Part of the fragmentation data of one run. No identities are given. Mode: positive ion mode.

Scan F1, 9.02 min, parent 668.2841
mass/charge:
668.287, 600.221, 598.198, 340.078, 313.141, 288.086, 287.135, 273.064, 271.098, 257.079
Height:
1000, 34, 30, 70, 243, 101, 46, 49, 50, 64

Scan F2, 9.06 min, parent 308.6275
mass/charge:
306.129, 297.115, 286.113, 267.098, 258.082, 239.053, 230.058, 230.007, 194.096, 182.098
Height:
355, 710, 1000, 587, 536, 370, 319, 319, 333, 355

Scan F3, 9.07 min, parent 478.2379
mass/charge:
478.238, 422.174, 317.208, 316.206, 251.163, 250.158, 235.136, 234.127, 220.113, 213.055
Height:
833, 64, 36, 98, 206, 1000, 167, 146, 115, 65

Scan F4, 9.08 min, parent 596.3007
mass/charge:
578.289, 496.252, 441.184, 313.144, 286.073, 266.153, 259.094, 258.080, 257.087, 196.115
Height:
315, 418, 153, 1000, 220, 328, 193, 153, 146, 319

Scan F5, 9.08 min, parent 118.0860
mass/charge:
118.084, 112.032
Height:
1000, 58

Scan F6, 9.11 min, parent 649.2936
mass/charge:
649.290, 604.257, 603.250, 420.145, 340.116, 339.108, 338.102, 310.108, 280.173, 266.156
Height:
1000, 146, 143, 115, 420, 109, 602, 291, 228, 239

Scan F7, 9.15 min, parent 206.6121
mass/charge:
204.109, 195.103, 186.098, 183.107, 173.110, 172.101, 164.099, 128.987, 110.978, 81.064
Height:
1000, 379, 65, 38, 51, 38, 40, 48, 38, 58

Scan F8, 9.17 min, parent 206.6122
mass/charge:
204.109, 195.104, 186.101, 181.109, 173.114, 164.099, 163.105, 153.096, 110.975, 79.053
Height:
1000, 489, 187, 110, 60, 74, 57, 66, 81, 52

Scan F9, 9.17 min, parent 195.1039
mass/charge:
195.104, 186.099, 181.106, 179.040, 169.053, 168.101, 161.036, 124.074, 110.976, 79.052
Height:
1000, 507, 256, 186, 191, 186, 417, 176, 337, 201

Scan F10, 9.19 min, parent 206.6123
mass/charge:
205.095, 204.110, 195.104, 186.098, 183.097, 164.084, 159.104, 146.995, 125.985, 84.960
Height:
81, 1000, 234, 270, 87, 98, 74, 101, 120, 73

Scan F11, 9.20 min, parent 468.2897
mass/charge:
468.288, 466.279, 413.233, 412.232, 253.182, 252.174, 250.160, 196.111, 181.090, 180.080
Height:
1000, 109, 255, 472, 112, 950, 211, 515, 236, 104

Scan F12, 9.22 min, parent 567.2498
mass/charge:
567.253, 565.263, 522.218, 521.207, 274.068, 272.055, 250.157, 249.149, 244.063, 234.127
Height:
484, 142, 172, 895, 174, 1000, 365, 158, 514, 205

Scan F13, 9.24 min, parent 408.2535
mass/charge:
408.256, 350.133, 246.113, 230.114, 188.076, 187.074, 180.065, 173.097, 144.057, 121.028
Height:
1000, 32, 230, 76, 81, 553, 84, 48, 31, 150

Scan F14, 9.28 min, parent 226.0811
mass/charge:
217.256, 213.058, 212.070, 203.067, 187.040, 175.042, 159.048, 155.081, 147.043, 131.050
Height:
439, 1000, 495, 533, 411, 766, 533, 430, 402, 617

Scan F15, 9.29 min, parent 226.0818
mass/charge:
224.078, 214.790, 214.059, 213.057, 202.994, 187.041, 175.037, 160.033, 139.989, 131.048
Height:
247, 216, 247, 274, 184, 247, 1000, 184, 316, 237

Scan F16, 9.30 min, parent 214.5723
mass/charge:
212.069, 212.044, 206.937, 203.065, 193.061, 187.036, 185.052, 164.029, 161.037, 121.032
Height:
570, 119, 126, 1000, 119, 136, 115, 115, 168, 115

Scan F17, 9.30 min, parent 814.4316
mass/charge:
435.232, 434.230, 403.187, 367.169, 366.169, 335.125, 264.103, 242.119, 229.085, 186.056
Height:
250, 1000, 134, 38, 219, 81, 72, 62, 39, 87

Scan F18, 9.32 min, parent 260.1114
mass/charge:
244.074, 229.047, 227.072, 217.052, 213.058, 212.069, 205.049, 203.065, 201.053, 189.054
Height:
312, 1000, 878, 538, 510, 312, 358, 424, 482, 307

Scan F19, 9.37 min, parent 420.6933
mass/charge:
419.161, 387.103, 369.098, 359.133, 351.129, 350.124, 342.123, 341.121, 332.117, 225.090
Height:
120, 72, 51, 54, 112, 509, 121, 1000, 286, 55

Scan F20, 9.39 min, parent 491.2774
mass/charge:
314.144, 313.141, 271.094, 257.081, 252.175, 251.161, 250.158, 235.133, 234.129, 220.110
Height:
179, 1000, 229, 159, 204, 153, 661, 178, 247, 125

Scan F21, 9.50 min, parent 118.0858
mass/charge:
118.085, 104.939
Height:
1000, 64

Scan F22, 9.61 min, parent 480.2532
mass/charge:
480.252, 425.198, 424.191, 253.179, 252.174, 213.055, 197.115, 196.111, 184.115, 181.089
Height:
680, 115, 698, 326, 1000, 110, 87, 387, 122, 145

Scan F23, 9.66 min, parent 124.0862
mass/charge:
124.086, 109.032
Height:
1000, 53

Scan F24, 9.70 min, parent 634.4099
mass/charge:
468.778, 468.278, 335.144, 301.146, 284.162, 267.160, 266.154, 238.155, 196.112, 181.088
Height:
218, 173, 192, 210, 1000, 484, 958, 218, 487, 237

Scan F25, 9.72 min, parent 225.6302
mass/charge:
223.129, 214.122, 213.056, 205.117, 196.112, 184.103, 175.039, 162.117, 161.982, 128.984
Height:
80, 640, 85, 1000, 387, 80, 102, 78, 91, 97

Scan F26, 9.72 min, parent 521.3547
mass/charge:
521.358, 519.239, 518.234, 374.747, 363.235, 355.236, 354.733, 354.232, 205.116, 196.112
Height:
45, 52, 78, 53, 44, 115, 386, 1000, 137, 71

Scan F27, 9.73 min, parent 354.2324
mass/charge:
354.232, 349.206, 335.256, 317.246, 305.176, 205.120, 196.113, 182.115, 128.985, 110.977
Height:
1000, 27, 24, 26, 23, 73, 24, 29, 18, 25

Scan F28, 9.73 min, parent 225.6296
mass/charge:
214.122, 214.065, 205.118, 201.089, 196.115, 187.106, 179.974, 150.102, 129.078, 95.084
Height:
1000, 59, 515, 51, 206, 97, 60, 51, 54, 56

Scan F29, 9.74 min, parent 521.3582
mass/charge:
375.250, 374.746, 356.228, 355.235, 354.734, 354.233, 214.121, 205.117, 196.113, 187.108
Height:
27, 35, 28, 117, 444, 1000, 55, 83, 66, 30

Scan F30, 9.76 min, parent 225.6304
mass/charge:
214.122, 205.117, 196.112, 187.106, 175.106, 174.120, 146.995, 142.104, 110.972, 95.086
Height:
753, 1000, 201, 150, 51, 61, 61, 47, 115, 55

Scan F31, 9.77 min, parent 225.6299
mass/charge:
222.218, 214.121, 205.116, 196.109, 193.062, 187.106, 184.986, 144.925, 141.000, 88.863
Height:
73, 456, 1000, 305, 99, 73, 146, 80, 71, 105

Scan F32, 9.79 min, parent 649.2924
mass/charge:
649.292, 603.250, 420.146, 340.117, 338.100, 310.113, 310.075, 284.060, 280.170, 266.155
Height:
1000, 113, 137, 190, 201, 76, 60, 60, 66, 76

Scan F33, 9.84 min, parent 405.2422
mass/charge:
405.241, 403.187, 295.138, 269.115, 256.104, 255.099, 189.055, 163.148, 159.046, 131.048
Height:
200, 1000, 97, 130, 76, 381, 427, 100, 79, 114

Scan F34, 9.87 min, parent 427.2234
mass/charge:
427.222, 420.689, 382.204, 381.206, 354.215, 339.101, 325.139, 309.239, 269.087, 95.088
Height:
1000, 67, 170, 952, 69, 85, 67, 75, 102, 79

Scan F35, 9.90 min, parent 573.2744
mass/charge:
573.271, 324.120, 294.082, 251.160, 250.158, 250.122, 235.136, 234.126, 220.109, 86.095
Height:
118, 70, 69, 211, 1000, 44, 142, 43, 40, 47

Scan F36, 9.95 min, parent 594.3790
mass/charge:
594.379, 580.376, 523.844, 468.298, 467.300, 411.259, 410.756, 393.756, 354.211, 320.184
Height:
1000, 25, 25, 19, 24, 22, 78, 18, 38, 19

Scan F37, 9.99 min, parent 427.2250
mass/charge:
427.224, 382.222, 381.202, 313.145, 265.083, 259.095, 191.173, 182.092, 163.154, 140.944
Height:
1000, 55, 69, 126, 67, 41, 34, 34, 55, 40

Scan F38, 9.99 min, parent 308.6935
mass/charge:
306.688, 306.195, 297.185, 295.177, 294.680, 286.180, 283.179, 247.157, 217.073, 199.063
Height:
191, 191, 1000, 139, 768, 187, 144, 385, 156, 199

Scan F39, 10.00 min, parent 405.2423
mass/charge:
405.241, 379.706, 379.196, 281.118, 269.117, 256.104, 255.100, 199.041, 189.054, 163.153
Height:
346, 346, 178, 396, 205, 205, 1000, 191, 878, 185

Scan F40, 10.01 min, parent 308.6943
mass/charge:
306.695, 306.184, 297.186, 294.681, 286.171, 274.167, 248.150, 247.157, 238.147, 199.062
Height:
240, 201, 1000, 867, 344, 219, 197, 272, 430, 394

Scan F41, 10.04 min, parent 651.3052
mass/charge:
651.306, 420.143, 413.183, 409.259, 340.118, 339.104, 338.103, 282.189, 245.136, 241.217
Height:
1000, 210, 255, 110, 182, 103, 298, 122, 129, 379

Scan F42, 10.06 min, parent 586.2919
mass/charge:
586.294, 584.298, 583.784, 583.284, 458.196, 403.189, 335.126, 334.118, 314.147, 313.147
Height:
1000, 21, 20, 29, 19, 22, 114, 76, 27, 19

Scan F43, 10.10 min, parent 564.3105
mass/charge:
564.314, 541.280, 496.250, 426.176, 313.145, 287.131, 262.930, 229.051, 184.111, 183.104
Height:
772, 121, 177, 127, 1000, 121, 109, 118, 130, 121

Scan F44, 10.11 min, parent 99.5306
mass/charge:
97.028, 97.008, 88.023
Height:
640, 1000, 120

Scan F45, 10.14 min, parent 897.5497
mass/charge:
531.774, 518.264, 517.257, 517.207, 434.198, 405.297, 404.286, 403.281, 403.184, 250.156
Height:
26, 225, 568, 30, 36, 41, 171, 1000, 28, 53

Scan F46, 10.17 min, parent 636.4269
mass/charge:
636.424, 285.172, 284.165, 267.155, 266.153, 248.144, 238.157, 197.116, 196.111, 181.088
Height:
122, 114, 533, 213, 1000, 124, 146, 181, 709, 419

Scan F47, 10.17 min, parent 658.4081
mass/charge:
658.408, 403.281, 376.256, 375.250, 307.151, 306.146, 266.156, 238.161, 196.113, 181.087
Height:
1000, 50, 69, 436, 123, 539, 54, 106, 165, 160

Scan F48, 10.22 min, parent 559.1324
mass/charge:
559.132, 545.278, 424.848, 373.102, 371.106, 299.062, 294.320, 230.095, 222.127, 81.069
Height:
1000, 49, 39, 62, 32, 37, 36, 34, 40, 34

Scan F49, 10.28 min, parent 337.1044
mass/charge:
337.102, 326.162, 308.899, 288.069, 253.058, 208.207, 199.025, 179.105, 159.052, 129.054
Height:
1000, 171, 133, 122, 122, 98, 129, 98, 105, 105

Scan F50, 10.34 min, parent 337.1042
mass/charge:
337.103, 321.205, 301.012, 293.735, 197.123, 196.108, 195.175, 181.082, 179.148, 80.952
Height:
1000, 86, 83, 135, 177, 83, 94, 86, 98, 124

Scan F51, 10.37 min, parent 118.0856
mass/charge:
118.085, 117.978, 117.959, 117.059
Height:
1000, 57, 211, 51

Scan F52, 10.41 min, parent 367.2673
mass/charge:
367.266, 364.796, 276.125, 213.060, 202.045, 151.152, 149.011, 142.080, 131.004, 81.066
Height:
1000, 99, 102, 106, 92, 96, 360, 92, 224, 102

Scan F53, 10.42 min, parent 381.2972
mass/charge:
381.300, 379.291, 378.790, 359.245, 325.143, 313.142, 271.097, 257.078, 149.012, 121.027
Height:
1000, 165, 95, 53, 73, 188, 63, 100, 62, 46

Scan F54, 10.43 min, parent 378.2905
mass/charge:
378.293, 360.313, 359.253, 341.304, 341.234, 325.147, 313.144, 223.051, 121.029, 112.029
Height:
1000, 91, 183, 91, 178, 137, 117, 118, 170, 131

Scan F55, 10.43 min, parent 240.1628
mass/charge:
226.152, 217.148, 208.138, 167.018, 149.012, 131.001, 125.130, 112.030, 95.085, 83.085
Height:
1000, 497, 191, 236, 761, 281, 115, 110, 208, 110

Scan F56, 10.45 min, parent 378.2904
mass/charge:
378.287, 363.160, 352.032, 341.317, 325.137, 313.143, 253.134, 240.079, 223.053, 121.028
Height:
1000, 197, 192, 476, 144, 793, 168, 163, 163, 716

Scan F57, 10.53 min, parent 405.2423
mass/charge:
405.242, 373.218, 244.108, 243.102, 227.071, 225.088, 213.093, 211.072, 199.071, 197.060
Height:
1000, 19, 37, 309, 77, 18, 21, 16, 19, 18

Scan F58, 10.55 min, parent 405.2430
mass/charge:
405.242, 403.192, 357.185, 281.117, 244.102, 243.099, 237.222, 228.075, 227.064, 159.122
Height:
1000, 24, 15, 15, 51, 220, 15, 28, 28, 16

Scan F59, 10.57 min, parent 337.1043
mass/charge:
337.108, 332.685, 300.095, 294.909, 292.832, 264.068, 251.070, 234.899, 184.055, 153.073
Height:
1000, 137, 137, 119, 167, 115, 145, 128, 123, 176

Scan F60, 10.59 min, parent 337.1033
mass/charge:
337.101, 314.988, 310.909, 299.911, 297.263, 243.141, 242.863, 184.170, 154.096, 114.093
Height:
1000, 141, 113, 123, 132, 123, 127, 127, 127, 146

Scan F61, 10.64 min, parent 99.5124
mass/charge:
98.004, 97.007, 91.959, 88.009
Height:
257, 1000, 190, 267

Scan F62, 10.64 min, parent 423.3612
mass/charge:
423.364, 267.209, 245.183, 243.172, 177.161, 161.130, 149.126, 137.136, 135.118, 121.099
Height:
1000, 198, 310, 205, 267, 167, 167, 229, 202, 209

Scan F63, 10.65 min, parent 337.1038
mass/charge:
337.102, 334.148, 269.146, 258.080, 197.198, 191.141, 177.108, 135.123, 95.086, 79.052
Height:
1000, 132, 193, 156, 160, 156, 160, 132, 156, 123

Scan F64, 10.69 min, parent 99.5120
mass/charge:
97.011, 96.994, 89.001, 88.021
Height:
750, 1000, 944, 778

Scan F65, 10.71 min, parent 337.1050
mass/charge:
337.106, 331.220, 319.308, 311.113, 264.080, 252.845, 224.201, 189.829, 135.115, 119.084
Height:
1000, 104, 164, 91, 95, 95, 107, 91, 107, 101

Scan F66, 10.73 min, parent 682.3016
mass/charge:
682.301, 381.207, 369.155, 368.151, 354.117, 313.078, 302.102, 301.092, 287.079, 257.079
Height:
1000, 36, 31, 65, 27, 25, 129, 22, 30, 21

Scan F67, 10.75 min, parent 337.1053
mass/charge:
337.105, 335.130, 333.044, 315.851, 288.879, 258.080, 215.950, 202.894, 181.086, 165.111
Height:
1000, 110, 135, 155, 78, 86, 86, 90, 82, 106

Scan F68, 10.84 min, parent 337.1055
mass/charge:
337.106, 335.100, 330.202, 325.100, 317.169, 259.094, 249.893, 239.891, 200.923, 109.102
Height:
1000, 135, 149, 140, 117, 122, 122, 126, 122, 162

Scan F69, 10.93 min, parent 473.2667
mass/charge:
473.271, 417.209, 314.146, 313.144, 271.101, 259.100, 257.079, 245.085, 229.084, 201.053
Height:
641, 111, 331, 1000, 84, 179, 112, 57, 50, 53

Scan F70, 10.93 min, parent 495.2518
mass/charge:
495.256, 478.346, 428.814, 391.262, 353.152, 336.128, 335.125, 289.082, 135.115, 112.119
Height:
1000, 93, 80, 85, 80, 138, 641, 96, 88, 90

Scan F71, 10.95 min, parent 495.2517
mass/charge:
495.248, 492.669, 463.290, 383.739, 338.135, 336.123, 335.121, 267.109, 266.087, 187.038
Height:
1000, 50, 39, 39, 43, 98, 414, 53, 43, 42

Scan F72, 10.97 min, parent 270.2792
mass/charge:
270.282, 268.256, 257.065, 255.140, 239.032, 223.151, 213.135, 193.072, 125.082, 97.104
Height:
1000, 65, 62, 70, 55, 58, 48, 72, 48, 65

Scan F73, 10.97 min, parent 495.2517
mass/charge:
482.188, 473.916, 410.294, 336.135, 335.125, 266.088, 265.083, 250.154, 229.027, 111.119
Height:
187, 187, 211, 277, 1000, 229, 205, 181, 181, 205

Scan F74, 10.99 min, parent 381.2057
mass/charge:
378.256, 357.815, 313.142, 295.808, 295.162, 283.091, 271.097, 257.086, 220.101, 107.961
Height:
114, 107, 1000, 114, 110, 104, 201, 211, 117, 100

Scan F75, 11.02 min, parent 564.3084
mass/charge:
564.313, 382.212, 381.205, 353.217, 339.159, 326.147, 325.146, 313.135, 298.116, 241.087
Height:
397, 179, 1000, 54, 84, 60, 103, 28, 30, 41

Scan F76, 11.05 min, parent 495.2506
mass/charge:
495.249, 493.701, 430.971, 408.997, 337.136, 336.133, 335.125, 334.923, 330.972, 257.084
Height:
1000, 60, 59, 41, 93, 143, 563, 41, 42, 42

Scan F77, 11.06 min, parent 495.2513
mass/charge:
495.248, 475.398, 338.197, 336.129, 335.123, 288.101, 200.016, 189.040, 174.067, 145.015
Height:
1000, 33, 30, 79, 318, 35, 29, 33, 43, 33

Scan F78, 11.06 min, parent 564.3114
mass/charge:
564.317, 500.164, 404.854, 382.216, 381.207, 351.160, 339.155, 313.141, 310.154, 282.286
Height:
372, 102, 81, 385, 1000, 81, 186, 98, 94, 96

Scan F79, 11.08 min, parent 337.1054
mass/charge:
337.105, 322.833, 310.077, 308.904, 307.198, 298.313, 291.084, 284.056, 224.877, 200.046
Height:
1000, 57, 80, 57, 82, 80, 59, 59, 67, 88

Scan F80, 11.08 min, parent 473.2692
mass/charge:
473.270, 471.254, 313.140, 271.099, 259.099, 257.080, 232.998, 226.884, 215.077, 173.060
Height:
250, 710, 1000, 161, 152, 165, 143, 174, 183, 210

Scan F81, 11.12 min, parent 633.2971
mass/charge:
633.293, 588.255, 587.255, 503.191, 390.136, 340.117, 339.107, 338.102, 310.106, 250.155
Height:
1000, 231, 781, 84, 60, 102, 119, 631, 192, 118

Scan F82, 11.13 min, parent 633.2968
mass/charge:
633.295, 589.263, 588.261, 587.253, 390.133, 339.106, 338.101, 311.110, 310.108, 250.160
Height:
1000, 75, 214, 617, 63, 163, 603, 62, 331, 198

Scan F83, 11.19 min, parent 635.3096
mass/charge:
635.308, 633.296, 633.149, 590.278, 589.273, 587.255, 339.107, 338.100, 310.108, 252.175
Height:
1000, 618, 136, 306, 900, 144, 288, 795, 341, 155

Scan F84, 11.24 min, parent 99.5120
mass/charge:
99.513, 98.008, 97.010, 88.002
Height:
994, 468, 1000, 182

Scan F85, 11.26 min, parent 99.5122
mass/charge:
99.511, 97.000, 90.602, 88.006
Height:
1000, 217, 348, 674

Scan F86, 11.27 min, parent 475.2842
mass/charge:
475.284, 420.222, 419.220, 314.144, 313.142, 271.098, 259.097, 257.080, 217.048, 161.134
Height:
1000, 40, 45, 89, 516, 45, 84, 72, 55, 47

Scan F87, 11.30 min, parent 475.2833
mass/charge:
475.286, 419.229, 314.149, 313.145, 271.096, 259.096, 257.082, 246.183, 215.032, 203.030
Height:
745, 137, 170, 1000, 148, 123, 126, 110, 104, 189

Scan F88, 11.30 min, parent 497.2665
mass/charge:
497.268, 494.764, 480.194, 335.134, 250.159, 250.083, 223.082, 217.754, 174.044, 171.015
Height:
1000, 122, 122, 145, 267, 126, 137, 118, 141, 126

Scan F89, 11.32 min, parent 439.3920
mass/charge:
439.390, 421.360, 361.242, 346.857, 233.220, 229.085, 205.058, 177.163, 109.098, 90.976
Height:
1000, 201, 157, 162, 191, 216, 186, 157, 230, 201

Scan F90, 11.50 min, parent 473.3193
mass/charge:
473.323, 448.795, 447.966, 428.228, 417.266, 361.190, 313.142, 305.134, 257.080, 249.069
Height:
1000, 122, 122, 126, 197, 579, 228, 315, 169, 244

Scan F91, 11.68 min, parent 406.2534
mass/charge:
406.260, 395.742, 395.244, 394.742, 386.729, 386.241, 385.943, 385.739, 145.049, 85.027
Height:
196, 244, 176, 622, 252, 406, 186, 1000, 178, 283

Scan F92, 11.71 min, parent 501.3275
mass/charge:
501.320, 337.162, 284.818, 251.164, 250.158, 250.119, 235.132, 234.129, 232.794, 220.110
Height:
59, 86, 55, 230, 1000, 63, 124, 119, 40, 111

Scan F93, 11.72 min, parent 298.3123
mass/charge:
298.313, 287.078, 258.909, 256.914, 254.284, 253.903, 187.038, 182.997, 175.040, 133.069
Height:
1000, 116, 144, 192, 140, 158, 89, 151, 182, 106

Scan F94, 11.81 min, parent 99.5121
mass/charge:
98.008, 97.010, 96.898, 92.948, 91.006, 88.003, 81.925
Height:
265, 1000, 87, 119, 95, 213, 47

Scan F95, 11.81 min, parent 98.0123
mass/charge:
98.010, 88.004
Height:
271, 1000

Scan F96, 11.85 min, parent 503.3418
mass/charge:
465.888, 253.179, 252.174, 252.129, 237.150, 216.939, 197.115, 196.109, 183.097, 181.088
Height:
42, 146, 1000, 33, 34, 36, 38, 207, 43, 97

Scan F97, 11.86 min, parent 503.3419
mass/charge:
376.793, 286.814, 253.177, 252.174, 197.116, 196.110, 182.097, 181.086, 180.080, 173.917
Height:
55, 57, 312, 1000, 82, 264, 45, 101, 67, 46

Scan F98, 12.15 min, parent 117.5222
mass/charge:
112.952, 93.954, 76.934
Height:
613, 1000, 932

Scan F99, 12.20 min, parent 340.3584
mass/charge:
340.359, 338.103, 316.959, 311.102, 299.088, 268.265, 219.214, 88.073, 85.098, 80.944
Height:
1000, 32, 34, 62, 38, 42, 42, 39, 45, 37

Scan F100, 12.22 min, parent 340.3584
mass/charge:
340.359, 338.338, 338.111, 329.097, 310.067, 299.086, 284.055, 185.078, 170.156, 111.117
Height:
1000, 141, 141, 59, 84, 55, 110, 70, 62, 57

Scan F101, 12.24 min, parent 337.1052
mass/charge:
337.108, 311.077, 290.873, 282.090, 277.284, 215.023, 188.935, 177.127, 147.115, 84.090
Height:
1000, 96, 100, 125, 109, 100, 109, 109, 105, 167

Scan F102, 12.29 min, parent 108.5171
mass/charge:
98.909, 98.015, 97.010, 96.013, 95.030
Height:
898, 1000, 510, 734, 428

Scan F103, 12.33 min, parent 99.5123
mass/charge:
97.010, 91.951, 88.005, 78.998
Height:
1000, 80, 155, 108

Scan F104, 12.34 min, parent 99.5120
mass/charge:
98.007, 97.027, 97.009, 96.004, 88.002
Height:
116, 206, 1000, 124, 146

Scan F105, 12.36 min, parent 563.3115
mass/charge:
563.314, 561.326, 560.535, 525.802, 404.191, 403.189, 310.315, 299.312, 190.904, 107.087
Height:
1000, 120, 38, 38, 202, 753, 51, 36, 52, 35

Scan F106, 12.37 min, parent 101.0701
mass/charge:
101.070, 98.009
Height:
1000, 142

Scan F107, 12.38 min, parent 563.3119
mass/charge:
563.315, 561.512, 561.311, 560.816, 560.479, 404.188, 403.186, 403.137, 282.285, 184.885
Height:
1000, 47, 31, 34, 38, 112, 416, 44, 31, 28

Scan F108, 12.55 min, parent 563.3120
mass/charge:
563.305, 560.309, 515.316, 404.190, 403.188, 347.815, 335.133, 334.123, 214.999, 90.974
Height:
758, 199, 125, 199, 1000, 164, 199, 312, 129, 98

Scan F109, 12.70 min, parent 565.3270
mass/charge:
565.331, 562.492, 560.028, 482.973, 403.167, 399.105, 309.332, 287.274, 280.817, 257.082
Height:
1000, 145, 84, 94, 96, 84, 81, 89, 86, 104

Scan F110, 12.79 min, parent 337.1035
mass/charge:
337.100, 325.092, 310.076, 279.199, 230.883, 172.087, 153.166, 128.948, 107.971, 84.087
Height:
1000, 89, 156, 111, 147, 98, 138, 93, 147, 124

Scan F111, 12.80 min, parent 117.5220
mass/charge:
112.952, 100.038, 94.942, 93.959
Height:
363, 545, 515, 1000

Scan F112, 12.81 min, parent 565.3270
mass/charge:
565.330, 563.378, 562.294, 472.938, 427.778, 417.246, 403.184, 185.026, 179.033, 97.099
Height:
1000, 66, 68, 57, 64, 61, 214, 68, 73, 66

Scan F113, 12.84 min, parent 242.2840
mass/charge:
242.286, 227.073, 200.031, 196.968, 189.057, 179.979, 162.104, 148.005, 141.984, 102.092
Height:
1000, 73, 67, 67, 85, 76, 73, 119, 76, 79

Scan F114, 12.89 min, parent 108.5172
mass/charge:
108.516, 99.513, 98.011
Height:
1000, 960, 230

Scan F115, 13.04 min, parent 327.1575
mass/charge:
327.161, 311.120, 298.113, 297.109, 285.114, 272.100, 239.074, 238.875, 158.963, 90.976
Height:
1000, 123, 116, 155, 252, 116, 225, 111, 397, 128

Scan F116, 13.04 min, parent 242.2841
mass/charge:
242.286, 202.985, 201.976, 200.075, 185.878, 181.036, 168.122, 111.118, 107.963, 80.948
Height:
1000, 120, 127, 135, 146, 120, 135, 112, 127, 116

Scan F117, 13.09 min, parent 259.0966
mass/charge:
259.099, 243.063, 229.049, 227.074, 213.056, 205.048, 201.055, 189.055, 117.112, 90.979
Height:
1000, 90, 333, 104, 93, 211, 76, 118, 65, 119

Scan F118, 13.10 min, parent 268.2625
mass/charge:
268.265, 261.941, 252.203, 226.254, 184.204, 176.962, 135.056, 135.002, 112.119, 83.085
Height:
1000, 136, 93, 89, 119, 110, 127, 85, 85, 127

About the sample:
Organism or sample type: Citrus sinensis
MS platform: maXis 4G
Study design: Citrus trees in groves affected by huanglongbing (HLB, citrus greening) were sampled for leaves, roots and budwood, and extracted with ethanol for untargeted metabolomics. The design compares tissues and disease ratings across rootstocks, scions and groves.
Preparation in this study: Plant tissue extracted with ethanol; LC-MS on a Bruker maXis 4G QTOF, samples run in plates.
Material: Roots
Hlb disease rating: 5
Genotype: rootstock: Swingle
Health: Sick
Strain: Valencia
Dataset: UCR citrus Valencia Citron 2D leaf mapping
